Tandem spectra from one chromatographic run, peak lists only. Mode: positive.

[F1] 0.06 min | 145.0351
[78.997,2]
[84.960,55]
[97.007,8]
[102.970,10]
[104.009,3]
[121.966,4]
[122.019,100]
[145.035,2]

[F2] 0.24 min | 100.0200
[56.965,14]
[58.954,7]
[58.998,87]
[59.999,4]
[71.952,8]
[77.008,65]
[78.009,2]
[82.014,100]
[83.014,5]
[95.019,11]

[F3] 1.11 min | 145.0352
[84.960,44]
[97.007,8]
[98.060,4]
[98.096,3]
[102.970,6]
[104.009,3]
[118.065,3]
[121.966,7]
[122.019,100]

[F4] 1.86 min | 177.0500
[57.074,8]
[64.052,10]
[91.054,17]
[106.992,10]
[117.034,59]
[119.049,42]
[128.950,15]
[133.014,13]
[142.020,54]
[145.028,100]
[146.079,12]
[149.012,15]
[149.060,14]
[160.039,47]

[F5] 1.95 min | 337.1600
[60.056,4]
[70.065,4]
[72.081,2]
[84.081,13]
[86.035,14]
[86.097,4]
[110.071,2]
[123.079,4]
[137.096,2]
[186.121,2]
[234.124,100]
[235.127,4]
[292.224,4]

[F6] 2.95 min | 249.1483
[81.070,15]
[95.085,21]
[105.070,27]
[107.085,35]
[119.085,18]
[121.065,10]
[121.101,11]
[131.086,17]
[133.101,10]
[143.086,15]
[145.101,26]
[147.081,11]
[149.096,10]
[150.128,11]
[157.102,14]
[159.117,14]
[161.132,22]
[163.112,19]
[175.148,10]
[185.133,34]
[187.148,12]
[189.127,91]
[203.059,12]
[203.142,64]
[205.159,12]
[221.154,20]
[231.138,100]
[249.146,85]

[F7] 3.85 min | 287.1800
[81.070,3]
[84.081,2]
[91.055,2]
[93.070,2]
[95.086,3]
[119.086,3]
[121.101,2]
[130.066,3]
[135.044,2]
[144.081,2]
[145.101,3]
[156.081,3]
[157.102,2]
[168.082,3]
[175.076,6]
[200.144,8]
[214.160,9]
[226.160,3]
[228.138,13]
[269.155,3]
[269.190,2]
[270.148,100]
[271.154,7]

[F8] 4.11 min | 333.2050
[67.055,11]
[69.070,7]
[72.962,7]
[81.070,14]
[84.081,8]
[95.085,14]
[103.870,7]
[107.085,10]
[119.085,13]
[121.064,7]
[121.101,25]
[133.101,10]
[147.117,11]
[159.117,8]
[161.096,8]
[241.195,28]
[287.200,100]
[288.204,9]
[297.186,7]
[315.194,12]
[333.204,58]

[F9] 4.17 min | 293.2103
[55.055,16]
[67.055,20]
[69.070,16]
[71.086,13]
[79.054,16]
[81.070,29]
[83.086,14]
[93.070,22]
[95.049,35]
[95.086,32]
[105.070,16]
[107.085,17]
[109.065,13]
[109.101,13]
[119.085,17]
[121.101,15]
[123.080,11]
[133.101,18]
[137.096,14]
[145.101,11]
[147.117,14]
[149.096,20]
[151.112,64]
[163.112,19]
[165.127,12]
[192.174,15]
[275.200,46]
[293.209,100]

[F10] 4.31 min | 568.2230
[56.047,4]
[57.933,3]
[70.065,5]
[91.909,6]
[107.086,5]
[393.209,24]
[411.220,78]
[412.225,6]
[429.231,60]
[447.243,36]
[479.496,6]
[527.198,100]
[528.203,10]

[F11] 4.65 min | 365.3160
[55.055,8]
[67.055,13]
[69.071,8]
[70.066,28]
[72.081,100]
[79.055,27]
[81.070,38]
[83.086,9]
[91.055,8]
[93.070,7]
[95.049,8]
[95.086,32]
[99.080,7]
[105.070,15]
[107.086,15]
[109.065,7]
[121.101,14]
[123.081,9]
[133.102,16]
[155.087,7]
[157.102,10]
[159.117,6]
[303.193,11]
[311.202,7]
[320.260,13]
[329.210,9]
[347.182,8]
[348.289,86]

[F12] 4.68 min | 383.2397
[55.055,3]
[55.929,2]
[67.055,3]
[69.071,4]
[70.065,3]
[79.055,3]
[81.070,7]
[84.082,3]
[93.070,6]
[95.086,5]
[99.081,4]
[105.070,4]
[107.086,4]
[109.102,3]
[119.086,4]
[121.101,4]
[133.102,4]
[135.117,3]
[159.117,3]
[184.877,3]
[321.241,7]
[383.242,100]

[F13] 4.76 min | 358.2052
[56.965,4]
[81.070,2]
[95.086,2]
[293.267,2]
[311.276,8]
[317.178,57]
[318.182,4]
[333.173,5]
[335.189,100]
[336.192,7]
[353.199,15]
[358.207,3]

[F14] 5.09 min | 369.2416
[81.070,7]
[95.085,13]
[97.065,22]
[107.085,8]
[109.065,29]
[119.085,9]
[121.064,7]
[123.080,7]
[133.101,8]
[145.101,35]
[147.117,9]
[159.117,8]
[163.112,12]
[171.116,6]
[197.132,15]
[199.148,17]
[209.133,8]
[211.148,10]
[213.163,12]
[223.149,8]
[227.143,8]
[227.178,10]
[239.179,7]
[305.225,17]
[323.236,100]
[324.239,11]
[333.222,8]
[351.232,27]

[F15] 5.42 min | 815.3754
[62.982,41]
[126.944,8]
[323.195,30]
[331.223,2]
[355.221,39]
[356.226,5]
[419.183,100]
[420.188,8]

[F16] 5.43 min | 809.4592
[62.982,18]
[125.936,2]
[126.943,4]
[323.195,16]
[331.225,2]
[355.222,22]
[419.184,100]
[420.187,8]

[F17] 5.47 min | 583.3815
[65.016,1]
[72.888,2]
[78.922,2]
[80.901,1]
[95.086,2]
[120.082,1]
[129.915,2]
[146.060,36]
[147.063,3]
[174.055,16]
[192.065,22]
[193.070,2]
[269.132,2]
[303.087,2]
[325.210,2]
[583.382,100]

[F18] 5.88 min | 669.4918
[74.101,3]
[103.964,4]
[134.060,100]
[135.063,19]
[136.017,3]
[152.071,71]
[153.074,4]
[378.048,4]
[408.698,4]
[625.337,4]
[669.494,14]

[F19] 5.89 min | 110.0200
[67.055,9]
[72.937,4]
[77.999,14]
[81.070,3]
[86.006,2]
[87.004,100]
[88.004,3]
[90.948,2]
[96.009,9]
[97.009,2]

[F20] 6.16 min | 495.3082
[81.070,1]
[83.086,1]
[86.097,7]
[93.070,1]
[104.107,1]
[125.000,2]
[140.899,1]
[184.073,49]
[201.038,2]
[201.162,1]
[251.864,1]
[261.953,2]
[495.307,100]

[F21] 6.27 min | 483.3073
[76.947,5]
[81.070,5]
[380.086,7]
[399.749,6]
[445.729,6]
[472.199,5]
[483.312,100]

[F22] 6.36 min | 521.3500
[67.055,4]
[67.930,4]
[148.004,24]
[184.074,6]
[297.166,5]
[479.311,100]
[480.315,65]
[521.345,11]

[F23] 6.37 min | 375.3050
[57.070,5]
[69.070,7]
[79.054,8]
[81.070,11]
[88.007,5]
[93.070,10]
[95.086,13]
[105.070,8]
[109.101,6]
[119.086,13]
[123.117,8]
[141.008,8]
[145.101,11]
[147.117,11]
[157.102,7]
[159.117,12]
[161.132,11]
[162.959,6]
[163.149,10]
[173.133,8]
[187.149,7]
[199.148,7]
[200.133,6]
[201.164,8]
[293.228,8]
[338.724,8]
[347.220,8]
[375.304,100]

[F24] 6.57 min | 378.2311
[123.044,2]
[243.089,10]
[261.101,5]
[319.194,46]
[319.229,2]
[337.114,3]
[337.204,100]
[338.210,9]
[355.215,47]

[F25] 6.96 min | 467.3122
[77.027,3]
[81.070,3]
[86.916,3]
[90.865,3]
[109.101,3]
[151.843,3]
[179.082,3]
[182.190,3]
[296.976,4]
[467.314,100]

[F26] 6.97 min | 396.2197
[57.070,3]
[64.996,2]
[81.070,5]
[83.086,4]
[84.985,2]
[95.086,4]
[113.000,18]
[119.086,2]
[133.102,4]
[161.133,3]
[166.093,2]
[169.026,14]
[335.167,27]
[337.182,100]
[338.185,12]
[355.192,52]

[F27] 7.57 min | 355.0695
[61.011,5]
[68.044,3]
[73.047,42]
[75.026,7]
[77.005,5]
[79.021,13]
[91.057,100]
[93.037,13]
[93.103,2]
[95.016,25]
[107.854,3]
[117.073,10]
[131.089,6]
[230.753,3]
[268.979,6]
[285.009,59]
[286.009,4]
[303.021,6]
[313.292,4]
[331.302,7]
[344.015,4]
[355.070,36]

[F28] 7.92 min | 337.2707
[174.988,7]
[189.006,28]
[199.025,7]
[337.270,100]

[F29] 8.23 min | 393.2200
[65.989,3]
[67.954,4]
[70.091,4]
[70.959,4]
[72.938,4]
[74.033,4]
[83.104,4]
[109.002,3]
[194.048,4]
[233.025,4]
[247.795,3]
[307.135,19]
[309.149,30]
[311.166,33]
[327.163,14]
[329.177,100]
[329.212,5]
[330.182,10]
[347.188,41]

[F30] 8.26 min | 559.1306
[58.940,5]
[59.943,6]
[101.010,6]
[192.230,7]
[432.906,7]
[559.131,100]

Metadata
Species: Mus musculus
MS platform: Q Exactive
Preparation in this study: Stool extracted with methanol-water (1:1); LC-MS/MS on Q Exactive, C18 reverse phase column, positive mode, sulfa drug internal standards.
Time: necropsy
Sleep: sleep deprivation
Material: stool
Extract: methanol-water (1:1)
Latitude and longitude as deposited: 42.06 N, 87.67 W
Method: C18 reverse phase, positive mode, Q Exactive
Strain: C57BL/6N
Treatment: BBS (control)
Dataset: ONR Primary - Stool
Tags: sleep, GNPS, ONR, Stool, Metabolomics
